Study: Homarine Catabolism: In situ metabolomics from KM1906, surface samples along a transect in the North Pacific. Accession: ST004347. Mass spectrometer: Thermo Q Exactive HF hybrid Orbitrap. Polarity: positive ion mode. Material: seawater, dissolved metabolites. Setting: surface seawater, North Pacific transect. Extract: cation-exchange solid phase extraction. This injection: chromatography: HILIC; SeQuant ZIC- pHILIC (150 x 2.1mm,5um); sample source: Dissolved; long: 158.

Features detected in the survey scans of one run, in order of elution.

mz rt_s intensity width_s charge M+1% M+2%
247.091 1297 1.6e4 6 - - -
111.044 1297 1.5e4 9 - - -
125.091 1298 1.7e4 24 - - -
143.011 1299 1.7e4 19 - - -
464.883 1299 1.6e4 17 - - -
220.932 1299 1.5e4 8 - - -
109.076 1300 1.5e4 26 - - -
404.859 1300 1.4e4 13 - - -
70.041 1302 1.5e4 12 - - -
159.022 1302 1.5e4 6 - - -
232.114 1304 1.6e4 7 - - -
362.929 1305 1.8e4 21 - - -
195.138 1305 1.5e4 19 - - -
379.901 1305 1.5e4 21 - - -
158.118 1305 1.4e4 5 - - -
214.255 1306 1.9e4 7 - - -
255.116 1306 1.5e4 20 - - -
72.045 1306 1.4e4 12 - - -
77.039 1308 6.0e4 11 - - -
164.107 1308 1.5e4 9 - - -
212.165 1308 2.1e4 118 - - -
262.900 1308 1.8e4 9 - - -
335.979 1308 1.6e4 32 - - -
155.070 1308 1.6e4 8 - - -
109.076 1308 1.4e4 6 - - -
173.081 1309 1.9e4 29 - - -
84.045 1309 1.5e4 17 - - -
179.064 1309 1.5e4 11 - - -
479.862 1310 2.2e4 7 - - -
238.898 1310 1.7e4 33 - - -
126.053 1311 1.7e4 7 - - -
182.027 1311 1.4e4 27 - - -
111.044 1312 1.6e4 7 - - -
153.128 1313 1.6e4 21 - - -
266.915 1314 1.7e4 20 - - -
229.199 1314 1.6e4 19 - - -
260.880 1315 1.8e4 5 - - -
423.869 1315 1.5e4 17 - - -
